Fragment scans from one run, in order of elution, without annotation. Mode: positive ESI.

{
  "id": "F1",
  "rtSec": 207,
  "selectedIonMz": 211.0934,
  "peaks": [[148.9391, 7], [149.0569, 37], [149.1099, 28], [154.0936, 3], [163.1416, 9], [169.1452, 16], [176.1225, 11], [211.0913, 100]]
}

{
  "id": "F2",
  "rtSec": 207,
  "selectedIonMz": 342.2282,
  "peaks": [[125.0982, 39], [133.1089, 16], [143.1044, 18], [163.0722, 100], [167.0374, 18], [169.0847, 16], [175.1135, 16], [179.1091, 21], [181.0503, 20], [181.0832, 18], [203.1362, 24], [223.1243, 39], [245.1563, 18], [251.1842, 16], [267.1949, 17], [284.1848, 16], [326.1530, 20], [340.1860, 31]]
}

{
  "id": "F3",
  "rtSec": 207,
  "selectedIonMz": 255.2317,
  "peaks": [[109.0989, 30], [111.0790, 36], [113.0893, 29], [116.1135, 34], [117.0889, 26], [125.1009, 37], [149.0607, 61], [163.1529, 45], [167.1412, 27], [171.1408, 28], [185.1513, 25], [189.0427, 28], [195.0620, 24], [215.0655, 28], [219.2073, 48], [237.2227, 100], [238.1518, 27], [255.2355, 84]]
}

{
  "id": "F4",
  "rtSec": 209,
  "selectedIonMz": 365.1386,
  "peaks": [[140.0551, 7], [161.0944, 6], [174.9859, 8], [218.0925, 9], [233.2229, 9], [239.1452, 10], [245.1619, 8], [259.1210, 6], [272.0229, 6], [284.9695, 9], [299.1286, 7], [309.1777, 7], [311.1891, 7], [327.1837, 6], [329.2480, 6], [346.2059, 7], [363.1824, 22], [365.1364, 100]]
}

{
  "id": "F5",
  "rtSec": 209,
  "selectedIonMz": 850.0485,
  "peaks": [[157.1055, 8], [167.0698, 8], [217.9704, 7], [242.1131, 6], [258.1282, 6], [299.9262, 8], [316.1441, 7], [471.1249, 10], [471.9621, 12], [495.1694, 7], [526.1824, 6], [543.9648, 13], [583.9645, 8], [675.9675, 12], [808.0053, 100], [809.0042, 16], [809.9677, 8], [810.0118, 6]]
}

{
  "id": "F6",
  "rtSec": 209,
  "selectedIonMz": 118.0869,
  "peaks": [[117.0563, 11], [117.0685, 14], [117.0901, 10], [118.0865, 100], [118.1251, 8]]
}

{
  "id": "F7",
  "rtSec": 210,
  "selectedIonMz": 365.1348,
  "peaks": [[100.0456, 4], [147.1171, 3], [167.0692, 4], [168.0636, 4], [193.1291, 5], [222.9729, 3], [251.1241, 6], [278.1601, 4], [303.1888, 4], [307.1477, 4], [312.2212, 5], [327.2399, 3], [332.2549, 3], [345.2246, 3], [347.1717, 5], [347.2243, 5], [363.1787, 14], [365.1342, 100]]
}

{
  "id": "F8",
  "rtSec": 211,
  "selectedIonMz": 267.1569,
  "peaks": [[106.0340, 7], [107.0868, 8], [128.1516, 7], [130.0655, 9], [132.0865, 9], [166.0941, 5], [167.1452, 6], [179.1114, 9], [235.2033, 9], [237.2124, 7], [243.1058, 8], [249.1045, 10], [249.1432, 6], [249.2267, 8], [251.1357, 8], [263.1067, 7], [265.1441, 18], [267.1546, 100]]
}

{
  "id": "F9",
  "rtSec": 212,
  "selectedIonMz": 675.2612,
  "peaks": [[106.0754, 16], [151.0377, 41], [163.0806, 23], [169.0494, 22], [170.0487, 16], [181.0506, 36], [219.0966, 16], [265.1078, 16], [295.0852, 20], [299.1314, 19], [313.0957, 100], [314.0894, 35], [323.1871, 16], [327.1577, 20], [346.1831, 16], [407.2025, 18], [577.3029, 16], [673.3179, 21]]
}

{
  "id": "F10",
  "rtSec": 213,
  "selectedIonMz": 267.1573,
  "peaks": [[95.0795, 11], [106.0693, 8], [123.0371, 7], [129.0533, 6], [146.1029, 6], [182.0668, 9], [191.1744, 10], [209.1901, 10], [213.1307, 6], [219.1046, 8], [224.0941, 6], [231.1454, 9], [248.0348, 6], [249.1042, 5], [249.1554, 6], [251.1474, 8], [261.0800, 7], [267.1561, 100]]
}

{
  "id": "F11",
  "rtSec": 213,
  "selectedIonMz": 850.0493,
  "peaks": [[192.1065, 7], [206.0521, 6], [211.0763, 6], [222.1605, 6], [256.9546, 6], [324.9256, 8], [407.2084, 6], [445.0822, 7], [449.9362, 6], [459.1656, 6], [481.9872, 6], [493.2870, 7], [543.9703, 10], [563.9691, 8], [675.9812, 10], [807.9988, 100], [809.0062, 25], [850.0486, 50]]
}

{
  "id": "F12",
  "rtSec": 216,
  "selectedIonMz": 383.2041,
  "peaks": [[123.0398, 53], [128.0028, 20], [139.0823, 23], [167.0651, 17], [176.1228, 22], [222.1313, 20], [229.1194, 17], [235.0961, 21], [325.1563, 21], [333.2132, 17], [346.2281, 19], [347.1602, 24], [348.2623, 16], [364.2121, 19], [365.2182, 22], [381.1861, 20], [381.2331, 44], [383.2019, 100]]
}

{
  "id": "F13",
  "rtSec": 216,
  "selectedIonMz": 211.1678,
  "peaks": [[95.0471, 15], [109.0994, 27], [113.0988, 22], [119.0876, 17], [124.0824, 16], [135.1186, 62], [137.1378, 16], [149.0640, 31], [151.1058, 26], [159.0755, 14], [165.0709, 3], [166.1252, 13], [175.1511, 16], [192.0715, 13], [193.1206, 25], [193.1599, 100], [194.1607, 23], [211.1667, 66]]
}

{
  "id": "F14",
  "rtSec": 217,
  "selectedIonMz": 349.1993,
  "peaks": [[133.0789, 3], [141.0918, 4], [166.0827, 5], [187.0711, 4], [189.1119, 3], [193.1254, 4], [206.1242, 4], [211.1402, 5], [217.1690, 4], [249.1420, 3], [250.0989, 3], [255.1718, 3], [307.2666, 4], [328.1832, 4], [331.2237, 3], [333.1936, 7], [347.2534, 4], [349.1985, 100]]
}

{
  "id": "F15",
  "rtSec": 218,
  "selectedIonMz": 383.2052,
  "peaks": [[123.0395, 30], [124.0526, 18], [149.0994, 12], [167.0620, 10], [187.0894, 9], [195.1061, 16], [196.0503, 10], [244.1281, 12], [262.1543, 10], [301.1744, 14], [308.0929, 11], [324.1280, 11], [331.2213, 14], [335.2175, 11], [356.1165, 10], [381.1875, 16], [381.2246, 12], [383.2047, 100]]
}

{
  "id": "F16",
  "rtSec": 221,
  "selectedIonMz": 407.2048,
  "peaks": [[123.0375, 6], [155.1415, 5], [168.0633, 7], [171.1174, 6], [195.0634, 6], [199.1318, 7], [219.0734, 6], [233.1107, 10], [235.1423, 6], [251.1274, 21], [281.1463, 6], [293.1338, 6], [301.1377, 6], [335.1468, 8], [361.1543, 8], [405.1890, 8], [405.2207, 10], [407.2010, 100]]
}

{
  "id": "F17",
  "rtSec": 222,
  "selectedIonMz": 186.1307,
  "peaks": [[75.0228, 13], [145.1030, 14], [151.1114, 9], [163.1149, 100], [170.0606, 20], [181.1235, 21], [186.1304, 89]]
}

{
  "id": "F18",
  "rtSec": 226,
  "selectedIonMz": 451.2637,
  "peaks": [[91.0568, 8], [155.0786, 6], [161.0569, 7], [173.1144, 11], [182.0521, 9], [185.1337, 7], [223.0876, 6], [225.1158, 8], [272.1210, 8], [293.1758, 7], [307.1527, 8], [309.1714, 8], [321.1652, 7], [335.1828, 8], [393.2279, 7], [405.1080, 6], [449.2580, 28], [451.2699, 100]]
}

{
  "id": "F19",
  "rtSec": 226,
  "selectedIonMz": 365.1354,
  "peaks": [[84.0452, 5], [102.0897, 7], [126.0574, 6], [127.0743, 8], [166.0638, 6], [187.1432, 8], [195.1146, 8], [207.0979, 6], [251.1180, 7], [267.1591, 7], [271.0951, 8], [278.1421, 6], [317.0193, 6], [340.1920, 7], [347.1741, 7], [347.2647, 6], [363.1875, 12], [365.1325, 100]]
}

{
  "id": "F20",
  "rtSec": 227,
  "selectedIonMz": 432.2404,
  "peaks": [[99.0410, 15], [167.0563, 15], [173.1137, 24], [194.1162, 14], [197.1648, 16], [229.0975, 21], [240.1048, 15], [246.0426, 24], [255.1360, 15], [263.1576, 19], [277.1337, 21], [311.1438, 20], [311.2232, 22], [319.1816, 14], [386.2478, 16], [389.1760, 17], [414.2242, 21], [432.2407, 100]]
}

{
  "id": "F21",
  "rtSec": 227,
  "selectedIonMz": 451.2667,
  "peaks": [[128.0799, 18], [162.0674, 20], [169.0504, 17], [169.0803, 15], [174.0745, 21], [179.0736, 18], [179.0996, 17], [193.0184, 17], [203.0560, 22], [241.0742, 20], [253.1352, 17], [262.1112, 15], [283.0923, 20], [373.2397, 16], [393.2171, 28], [433.2503, 22], [449.2457, 38], [451.2682, 100]]
}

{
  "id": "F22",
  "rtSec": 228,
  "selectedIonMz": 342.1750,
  "peaks": [[97.0685, 24], [109.0635, 18], [120.0183, 24], [127.0764, 17], [151.0751, 20], [157.0865, 20], [163.0758, 100], [164.0757, 17], [165.0879, 25], [167.1058, 20], [175.1446, 18], [183.1015, 38], [186.9498, 19], [195.1403, 23], [201.0520, 19], [284.1310, 22], [289.1861, 19], [327.0674, 24]]
}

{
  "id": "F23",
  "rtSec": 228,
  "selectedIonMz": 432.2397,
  "peaks": [[125.0962, 11], [149.1366, 11], [181.0262, 13], [183.0078, 13], [195.0826, 14], [207.1400, 10], [240.1042, 23], [255.0573, 10], [270.0584, 12], [277.1380, 10], [286.1111, 25], [304.1219, 18], [316.1748, 11], [344.1280, 12], [397.2014, 11], [414.2199, 30], [417.2377, 11], [432.2409, 100]]
}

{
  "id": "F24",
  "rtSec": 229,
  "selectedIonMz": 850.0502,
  "peaks": [[143.0860, 7], [234.0890, 7], [249.8950, 6], [291.0778, 7], [299.9201, 7], [311.0132, 7], [319.9349, 9], [349.1050, 7], [451.3210, 7], [464.2587, 7], [543.9700, 8], [563.9789, 8], [655.9760, 6], [675.9728, 10], [689.2379, 8], [807.9982, 100], [809.0020, 15], [850.0411, 43]]
}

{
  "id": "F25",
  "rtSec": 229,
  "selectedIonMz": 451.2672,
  "peaks": [[125.0643, 9], [157.0925, 11], [177.0964, 8], [183.0969, 8], [229.0515, 8], [261.1008, 9], [265.1451, 9], [273.1591, 8], [289.1790, 8], [311.1606, 9], [317.1720, 9], [393.2262, 13], [405.2159, 9], [410.1280, 8], [417.3005, 11], [449.2064, 8], [449.2486, 37], [451.2710, 100]]
}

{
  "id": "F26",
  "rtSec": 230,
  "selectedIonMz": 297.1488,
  "peaks": [[92.9184, 13], [100.0839, 14], [109.0326, 18], [200.0779, 15], [209.1170, 13], [210.1064, 12], [211.0747, 30], [219.0889, 14], [225.0915, 16], [237.0981, 30], [255.2350, 20], [257.2437, 43], [258.2589, 14], [266.0210, 15], [277.0648, 14], [279.1346, 82], [280.1495, 21], [297.1519, 100]]
}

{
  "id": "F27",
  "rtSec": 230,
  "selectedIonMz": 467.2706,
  "peaks": [[99.0441, 21], [139.0478, 17], [143.1035, 10], [179.1071, 12], [207.9928, 10], [216.1893, 11], [241.1045, 12], [294.1327, 15], [303.0841, 10], [310.1495, 10], [409.2484, 12], [420.2740, 19], [421.2534, 10], [447.2364, 31], [452.2570, 11], [464.3046, 14], [465.2430, 62], [467.2689, 100]]
}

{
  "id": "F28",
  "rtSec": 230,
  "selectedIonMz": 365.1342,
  "peaks": [[123.1168, 7], [183.0979, 6], [186.1047, 8], [187.1104, 10], [193.0599, 6], [207.1019, 5], [258.0448, 6], [266.1364, 8], [285.1752, 7], [303.1897, 9], [306.2123, 6], [330.1094, 8], [339.0839, 6], [347.1912, 6], [348.2155, 9], [357.7687, 7], [363.1746, 13], [365.1321, 100]]
}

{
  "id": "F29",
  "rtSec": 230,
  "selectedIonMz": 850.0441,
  "peaks": [[161.0791, 7], [203.1420, 8], [228.9059, 10], [236.9609, 8], [299.9430, 10], [309.0622, 9], [319.2067, 7], [385.1332, 9], [431.9627, 9], [460.9841, 10], [471.9579, 10], [513.1020, 8], [543.9717, 13], [563.9557, 7], [675.9776, 12], [808.0002, 100], [809.0170, 18], [850.0478, 75]]
}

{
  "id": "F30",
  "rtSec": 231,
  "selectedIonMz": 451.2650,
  "peaks": [[127.0311, 10], [187.1185, 10], [207.0623, 9], [228.1332, 10], [231.1243, 11], [245.1565, 14], [251.1250, 10], [267.0881, 10], [271.0898, 9], [289.2014, 9], [393.2270, 11], [395.2336, 10], [421.2498, 9], [431.2710, 9], [432.1732, 11], [449.2187, 25], [449.2537, 72], [451.2649, 100]]
}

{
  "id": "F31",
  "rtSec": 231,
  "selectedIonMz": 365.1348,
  "peaks": [[149.0208, 12], [165.0819, 7], [167.0718, 7], [191.0714, 11], [214.1431, 12], [227.1284, 7], [231.0705, 18], [249.1453, 10], [265.1466, 9], [269.1660, 12], [305.1432, 14], [313.0945, 14], [318.1358, 8], [320.1779, 9], [346.1646, 8], [363.1997, 20], [363.2228, 30], [365.1346, 100]]
}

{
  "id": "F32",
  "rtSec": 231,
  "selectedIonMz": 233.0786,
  "peaks": [[187.1341, 8], [197.1147, 15], [211.1228, 12], [215.1339, 9], [217.1347, 12], [231.0950, 6], [233.0815, 100]]
}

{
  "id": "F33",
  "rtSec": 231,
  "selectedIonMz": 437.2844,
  "peaks": [[203.1591, 6], [205.1179, 6], [209.0786, 6], [219.0739, 6], [225.1051, 6], [235.1216, 7], [235.1388, 9], [285.0605, 6], [312.2132, 10], [365.2717, 7], [367.1354, 7], [379.2239, 6], [383.2181, 6], [419.2717, 11], [435.1888, 8], [435.2303, 12], [435.2659, 29], [437.2869, 100]]
}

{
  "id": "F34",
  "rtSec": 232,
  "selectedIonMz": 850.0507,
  "peaks": [[158.1010, 9], [207.0630, 10], [228.9190, 15], [271.0982, 9], [293.1775, 9], [308.1621, 9], [320.9283, 8], [374.0763, 9], [424.1991, 11], [425.2059, 9], [431.9510, 9], [437.1410, 10], [449.9893, 10], [583.9794, 10], [655.9872, 8], [808.0014, 100], [809.0089, 36], [850.0457, 34]]
}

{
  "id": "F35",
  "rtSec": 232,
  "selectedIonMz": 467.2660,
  "peaks": [[85.0655, 11], [139.0469, 32], [190.1235, 11], [193.1245, 15], [207.1031, 10], [245.1516, 12], [251.1193, 12], [263.1178, 9], [265.1400, 19], [305.1725, 10], [310.1727, 10], [317.2125, 11], [333.1629, 9], [382.2752, 13], [449.2464, 19], [465.2374, 16], [465.2693, 20], [467.2707, 100]]
}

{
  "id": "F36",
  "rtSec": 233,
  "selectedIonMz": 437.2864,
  "peaks": [[167.0647, 7], [174.0706, 8], [180.0811, 7], [189.1250, 5], [190.1350, 5], [199.1525, 6], [233.0769, 15], [233.1205, 8], [249.1609, 5], [251.1653, 9], [277.1850, 5], [293.1366, 7], [335.2070, 5], [351.0449, 5], [419.2681, 6], [435.2320, 19], [435.2684, 32], [437.2864, 100]]
}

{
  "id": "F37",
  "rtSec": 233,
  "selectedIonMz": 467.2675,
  "peaks": [[99.0929, 9], [101.0211, 7], [111.0404, 7], [135.0828, 11], [161.0981, 8], [175.1128, 7], [183.1228, 7], [211.1349, 9], [241.0767, 7], [251.1234, 11], [265.1419, 13], [267.1530, 9], [307.1517, 13], [365.2010, 9], [429.2261, 7], [465.2069, 8], [465.2481, 38], [467.2713, 100]]
}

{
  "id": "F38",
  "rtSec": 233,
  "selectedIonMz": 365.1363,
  "peaks": [[109.0994, 9], [121.0358, 7], [123.0414, 8], [123.0842, 14], [167.0659, 7], [179.0767, 6], [184.0686, 7], [193.0825, 9], [197.0897, 9], [207.0442, 9], [208.1703, 7], [310.1739, 7], [331.0852, 7], [341.1865, 7], [349.2346, 10], [363.1782, 7], [363.2408, 8], [365.1352, 100]]
}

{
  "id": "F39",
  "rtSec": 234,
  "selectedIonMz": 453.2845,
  "peaks": [[99.0499, 8], [178.0770, 8], [225.1073, 11], [233.1459, 8], [237.1036, 13], [246.1482, 8], [249.1486, 22], [251.1633, 100], [252.1634, 28], [253.0578, 10], [265.0910, 9], [267.1418, 11], [277.0972, 9], [313.1918, 10], [376.2177, 8], [451.2679, 38], [451.3213, 9], [453.2811, 22]]
}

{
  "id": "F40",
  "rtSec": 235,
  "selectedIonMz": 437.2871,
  "peaks": [[100.0777, 12], [138.0918, 14], [169.1239, 14], [177.1281, 10], [179.0682, 10], [218.9792, 15], [233.0731, 12], [248.2050, 10], [251.1634, 14], [294.0836, 11], [377.2450, 13], [394.0665, 10], [415.1015, 15], [420.2673, 14], [431.0985, 10], [435.2349, 27], [435.2705, 29], [437.2854, 100]]
}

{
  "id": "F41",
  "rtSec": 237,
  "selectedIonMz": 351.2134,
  "peaks": [[95.0842, 11], [101.0580, 12], [143.0954, 14], [159.0772, 10], [166.0527, 12], [179.1482, 10], [183.0741, 9], [183.1027, 10], [188.0828, 14], [189.1261, 14], [230.1406, 8], [251.1614, 10], [253.1866, 10], [287.0371, 8], [328.1634, 12], [330.0669, 12], [349.1988, 48], [351.2106, 100]]
}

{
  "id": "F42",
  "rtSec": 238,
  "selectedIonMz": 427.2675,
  "peaks": [[91.0494, 6], [131.0877, 8], [139.0750, 5], [153.0919, 12], [155.1068, 6], [169.1196, 5], [177.1267, 8], [207.1419, 5], [221.1547, 10], [223.1366, 6], [267.1625, 6], [273.1561, 8], [284.0748, 7], [291.1905, 6], [327.2124, 5], [365.1267, 5], [411.2737, 13], [427.2674, 100]]
}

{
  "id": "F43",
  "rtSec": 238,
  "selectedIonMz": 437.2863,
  "peaks": [[137.0575, 5], [137.1009, 4], [167.1061, 3], [182.0843, 3], [184.0846, 3], [185.0797, 4], [194.1620, 4], [219.1310, 3], [219.2188, 5], [231.1349, 5], [232.1784, 3], [239.1148, 3], [317.1729, 4], [363.2243, 4], [418.2678, 4], [435.2292, 12], [435.2690, 20], [437.2869, 100]]
}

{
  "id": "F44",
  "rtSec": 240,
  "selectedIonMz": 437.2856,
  "peaks": [[146.0795, 6], [147.0721, 7], [151.0765, 9], [156.0760, 6], [163.0694, 11], [172.0548, 8], [207.1002, 6], [245.0735, 7], [259.1968, 6], [263.1267, 9], [267.1622, 6], [322.1368, 10], [357.1815, 6], [392.3003, 7], [422.2723, 6], [435.2007, 13], [435.2704, 52], [437.2887, 100]]
}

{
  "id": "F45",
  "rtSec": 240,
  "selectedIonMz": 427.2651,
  "peaks": [[156.0729, 24], [168.0739, 22], [194.0885, 20], [205.1258, 20], [227.0946, 23], [227.1678, 23], [234.1632, 24], [273.1171, 35], [287.1936, 20], [311.1451, 21], [338.1108, 22], [346.2091, 33], [353.2136, 22], [409.1844, 29], [410.1626, 27], [425.2001, 22], [425.2620, 31], [427.2707, 100]]
}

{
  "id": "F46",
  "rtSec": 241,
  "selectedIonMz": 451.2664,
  "peaks": [[101.0612, 8], [135.0777, 6], [143.1006, 6], [168.1092, 9], [169.0829, 6], [183.1067, 10], [209.1198, 8], [249.0971, 10], [264.1646, 7], [268.0898, 8], [335.1823, 39], [336.1790, 8], [377.1941, 10], [384.1756, 7], [393.2176, 11], [433.2433, 9], [449.2595, 25], [451.2648, 100]]
}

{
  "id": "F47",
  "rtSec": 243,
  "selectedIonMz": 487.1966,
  "peaks": [[121.0950, 4], [125.0603, 6], [137.0587, 7], [149.1296, 4], [169.1232, 5], [177.0532, 8], [178.0624, 7], [191.0621, 4], [202.9407, 4], [261.1060, 16], [275.1062, 5], [325.1402, 100], [326.1504, 12], [327.1551, 5], [328.1566, 4], [451.2628, 4], [485.2302, 5], [485.2733, 5]]
}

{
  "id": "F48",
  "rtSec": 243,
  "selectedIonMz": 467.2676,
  "peaks": [[135.0788, 7], [165.0790, 10], [189.0959, 9], [211.1345, 7], [215.1425, 7], [239.0937, 13], [251.1237, 70], [266.1501, 9], [293.1290, 13], [312.1776, 7], [367.2524, 8], [447.2884, 8], [449.2265, 9], [449.2625, 15], [465.2428, 22], [465.2647, 19], [465.2964, 14], [467.2711, 100]]
}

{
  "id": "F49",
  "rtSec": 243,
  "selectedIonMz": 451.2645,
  "peaks": [[86.0892, 9], [117.0594, 9], [156.0831, 10], [159.1205, 8], [207.0987, 18], [225.1159, 8], [240.2410, 9], [251.0872, 8], [335.1807, 31], [336.1868, 17], [341.2272, 8], [377.1927, 9], [393.2262, 12], [447.0870, 10], [448.2832, 8], [449.2081, 10], [449.2485, 41], [451.2673, 100]]
}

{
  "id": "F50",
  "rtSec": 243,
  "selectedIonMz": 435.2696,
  "peaks": [[121.0424, 9], [135.0767, 6], [173.1141, 9], [221.0783, 7], [223.1304, 7], [227.0672, 9], [232.1482, 8], [297.1440, 6], [307.1522, 8], [335.1808, 7], [367.1471, 8], [377.1894, 8], [397.1483, 7], [401.2256, 9], [415.2134, 6], [433.2213, 16], [433.2555, 34], [435.2699, 100]]
}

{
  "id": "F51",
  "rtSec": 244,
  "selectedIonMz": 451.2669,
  "peaks": [[99.0418, 5], [164.0778, 6], [201.1365, 5], [251.1234, 9], [307.1424, 5], [309.1619, 10], [335.1839, 26], [336.1799, 7], [337.1884, 5], [339.0160, 7], [358.1972, 6], [377.1902, 5], [388.2096, 5], [393.2231, 11], [434.2570, 5], [449.1929, 6], [449.2490, 20], [451.2693, 100]]
}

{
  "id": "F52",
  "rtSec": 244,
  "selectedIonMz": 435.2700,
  "peaks": [[171.1070, 6], [180.0667, 7], [187.1105, 7], [193.1171, 7], [206.0590, 5], [207.1357, 7], [230.0523, 5], [243.1418, 5], [250.0809, 7], [275.1309, 9], [281.1377, 7], [347.1941, 5], [394.1800, 5], [399.2052, 5], [417.2653, 10], [419.2686, 6], [433.2617, 12], [435.2722, 100]]
}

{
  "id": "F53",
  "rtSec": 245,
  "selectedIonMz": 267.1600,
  "peaks": [[95.0886, 78], [99.0456, 80], [122.0317, 36], [139.1057, 88], [168.0786, 84], [171.1194, 68], [207.1373, 49], [209.0775, 70], [227.0661, 100], [233.2253, 53], [249.1493, 45], [249.1664, 59], [251.2034, 99]]
}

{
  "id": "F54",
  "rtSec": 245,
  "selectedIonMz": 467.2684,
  "peaks": [[99.0452, 5], [121.0373, 8], [123.0473, 6], [178.0583, 6], [193.1196, 6], [199.1236, 7], [210.1250, 6], [249.1510, 6], [251.1290, 18], [284.1896, 7], [351.1515, 5], [365.1953, 7], [410.3087, 6], [448.2370, 10], [449.1671, 5], [449.2633, 18], [465.2624, 20], [467.2710, 100]]
}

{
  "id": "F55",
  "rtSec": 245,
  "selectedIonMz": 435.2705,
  "peaks": [[105.0675, 9], [129.0559, 10], [180.9944, 6], [188.0717, 6], [196.0266, 7], [229.0144, 6], [249.1440, 4], [251.1575, 6], [261.1089, 8], [281.1389, 8], [288.0421, 6], [302.2082, 5], [335.1927, 6], [393.1371, 5], [401.2321, 8], [408.2486, 7], [433.2652, 8], [435.2728, 100]]
}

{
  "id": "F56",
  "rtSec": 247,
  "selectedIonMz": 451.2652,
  "peaks": [[143.1080, 12], [179.1391, 6], [181.1241, 7], [184.0816, 7], [211.1354, 9], [233.0773, 8], [250.1571, 9], [251.1286, 17], [293.1390, 7], [309.1842, 8], [310.1743, 6], [334.1835, 7], [335.1733, 8], [396.2363, 7], [431.2451, 9], [434.2658, 9], [449.2508, 34], [451.2670, 100]]
}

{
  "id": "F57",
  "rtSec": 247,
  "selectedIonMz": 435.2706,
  "peaks": [[99.0800, 8], [139.0767, 8], [152.0549, 7], [214.1163, 7], [223.1404, 6], [227.1289, 7], [252.0452, 7], [269.1704, 6], [274.1129, 7], [301.1749, 6], [320.1369, 6], [364.2060, 7], [378.2130, 9], [385.1604, 6], [398.2194, 8], [412.0849, 6], [433.2471, 19], [435.2725, 100]]
}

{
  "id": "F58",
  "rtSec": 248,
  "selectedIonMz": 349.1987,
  "peaks": [[149.1305, 8], [159.1149, 7], [173.1139, 8], [175.0769, 17], [190.0970, 11], [191.1028, 8], [195.1386, 8], [201.1537, 8], [213.1475, 16], [267.1587, 7], [277.2171, 13], [285.2083, 9], [291.1565, 29], [295.2267, 40], [333.2870, 8], [347.1780, 14], [347.2572, 8], [349.1961, 100]]
}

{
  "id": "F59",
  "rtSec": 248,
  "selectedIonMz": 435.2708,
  "peaks": [[83.0466, 6], [117.0489, 5], [139.0484, 5], [141.0930, 5], [161.0613, 8], [169.0827, 5], [189.1112, 4], [236.1148, 5], [255.1336, 5], [261.1152, 8], [292.2894, 6], [319.2074, 5], [350.1851, 6], [415.2301, 5], [419.2892, 7], [433.2091, 9], [433.2440, 12], [435.2716, 100]]
}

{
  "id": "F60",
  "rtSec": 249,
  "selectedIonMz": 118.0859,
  "peaks": [[118.0456, 29], [118.0862, 100]]
}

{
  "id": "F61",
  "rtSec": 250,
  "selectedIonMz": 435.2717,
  "peaks": [[123.0745, 5], [165.0899, 7], [177.0569, 6], [192.0836, 6], [205.1570, 7], [209.0756, 5], [211.0946, 6], [233.0786, 6], [239.1563, 8], [253.1006, 6], [291.1949, 11], [294.0551, 5], [333.1682, 7], [335.1508, 6], [417.2536, 10], [433.2342, 14], [433.2752, 8], [435.2716, 100]]
}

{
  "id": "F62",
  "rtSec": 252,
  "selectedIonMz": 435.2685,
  "peaks": [[123.1170, 5], [149.0655, 6], [175.1160, 5], [179.1052, 5], [181.0462, 7], [181.0803, 6], [191.1257, 5], [193.0846, 5], [207.0942, 5], [233.1205, 6], [245.1352, 6], [268.1618, 7], [280.0944, 5], [293.2263, 6], [294.1512, 5], [317.1685, 5], [433.2577, 31], [435.2681, 100]]
}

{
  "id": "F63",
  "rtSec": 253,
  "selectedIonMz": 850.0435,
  "peaks": [[101.0621, 10], [179.1064, 14], [181.0489, 10], [194.0939, 10], [207.0645, 17], [326.1071, 10], [343.1370, 9], [364.1313, 9], [405.0185, 9], [435.2197, 8], [500.9938, 9], [516.1317, 8], [543.9550, 10], [641.3663, 8], [675.9737, 22], [808.0012, 100], [808.9985, 16], [850.0500, 39]]
}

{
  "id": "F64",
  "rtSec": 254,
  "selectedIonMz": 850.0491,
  "peaks": [[176.0828, 6], [187.0704, 6], [207.0655, 12], [208.0691, 6], [227.9296, 14], [307.1099, 7], [339.9355, 6], [385.1180, 7], [395.1302, 6], [435.2620, 8], [563.9788, 6], [675.9977, 8], [677.3762, 6], [808.0024, 100], [809.0024, 18], [810.0406, 8], [829.4769, 6], [850.0403, 31]]
}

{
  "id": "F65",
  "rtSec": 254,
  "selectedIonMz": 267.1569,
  "peaks": [[123.0802, 13], [164.1138, 11], [167.1020, 11], [177.1266, 11], [205.0833, 13], [209.1886, 15], [230.1131, 15], [231.0970, 9], [249.1861, 19], [251.2484, 13], [265.1385, 15], [267.1546, 100]]
}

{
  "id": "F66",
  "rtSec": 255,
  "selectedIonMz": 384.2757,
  "peaks": [[99.0771, 9], [100.0848, 8], [105.0681, 8], [107.0842, 6], [151.0751, 6], [181.0855, 6], [201.0826, 7], [218.1549, 6], [219.0977, 6], [223.1688, 12], [237.0870, 6], [255.1638, 7], [340.2823, 6], [351.2125, 8], [367.2469, 6], [369.1278, 6], [382.2158, 9], [384.2727, 100]]
}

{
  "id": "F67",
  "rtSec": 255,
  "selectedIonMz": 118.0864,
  "peaks": [[118.0868, 100], [118.1189, 3], [118.1375, 17], [118.3891, 4]]
}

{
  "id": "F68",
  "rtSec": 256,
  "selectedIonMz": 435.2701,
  "peaks": [[107.0839, 18], [125.0648, 23], [125.0956, 17], [165.0537, 21], [166.0577, 20], [170.1021, 20], [177.0529, 18], [181.0504, 39], [191.0627, 18], [208.0656, 20], [211.0747, 18], [226.0840, 60], [227.0871, 20], [227.1324, 28], [246.1600, 30], [390.1969, 21], [415.2315, 26], [433.2502, 100]]
}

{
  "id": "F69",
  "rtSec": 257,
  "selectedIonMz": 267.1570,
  "peaks": [[93.0712, 13], [139.0710, 4], [174.0605, 12], [199.0312, 9], [201.0547, 9], [213.1178, 13], [233.2185, 12], [245.0602, 10], [249.1412, 9], [249.1873, 6], [250.1412, 11], [251.2014, 13], [267.1536, 100]]
}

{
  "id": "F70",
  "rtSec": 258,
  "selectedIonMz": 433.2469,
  "peaks": [[81.0734, 23], [125.0964, 30], [158.1157, 22], [167.0625, 19], [169.0845, 19], [190.1191, 22], [199.1377, 28], [217.1406, 69], [227.1254, 75], [234.1192, 17], [243.1398, 28], [245.1365, 100], [340.1977, 19], [347.1851, 24], [415.2263, 26], [431.1641, 23], [431.1955, 31], [431.2346, 39]]
}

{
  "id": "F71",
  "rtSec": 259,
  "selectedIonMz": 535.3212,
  "peaks": [[109.0302, 43], [110.0669, 50], [156.0803, 57], [177.0580, 44], [251.1277, 48], [266.1544, 49], [295.2253, 59], [316.2747, 45], [319.1507, 52], [319.1989, 75], [319.2311, 69], [322.1530, 50], [337.1014, 49], [369.7465, 53], [461.2423, 42], [532.2897, 43], [533.2896, 47], [533.3214, 100]]
}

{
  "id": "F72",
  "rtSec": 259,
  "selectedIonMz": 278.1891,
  "peaks": [[91.0554, 11], [161.0959, 20], [188.1398, 11], [189.0517, 6], [233.1302, 6], [233.1773, 5], [240.9982, 16], [241.1484, 13], [260.1061, 14], [261.2161, 12], [278.1868, 100]]
}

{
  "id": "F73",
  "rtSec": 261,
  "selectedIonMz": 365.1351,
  "peaks": [[149.0927, 14], [168.0770, 13], [179.1083, 13], [202.1008, 14], [209.0758, 9], [243.0961, 11], [270.1718, 8], [301.2363, 8], [313.1085, 8], [330.2055, 12], [332.2344, 13], [345.1360, 13], [346.1277, 8], [347.2318, 10], [348.2521, 9], [363.1804, 13], [363.2155, 25], [365.1382, 100]]
}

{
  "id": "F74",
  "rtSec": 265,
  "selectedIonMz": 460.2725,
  "peaks": [[97.0746, 27], [113.0648, 25], [137.0524, 25], [139.1189, 28], [177.1207, 24], [212.1211, 23], [228.1272, 24], [245.1114, 27], [261.0420, 25], [275.2456, 27], [304.1670, 24], [321.2415, 40], [322.2399, 42], [384.2426, 25], [427.2699, 27], [442.2467, 29], [458.2621, 61], [460.2657, 100]]
}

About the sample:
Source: Homo sapiens
Acquired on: maXis
Preparation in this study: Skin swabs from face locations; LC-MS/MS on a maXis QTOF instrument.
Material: facial skin swab
Time: day 1, 8 hours after first use
Treatment: Colgate facial cleanser
Project: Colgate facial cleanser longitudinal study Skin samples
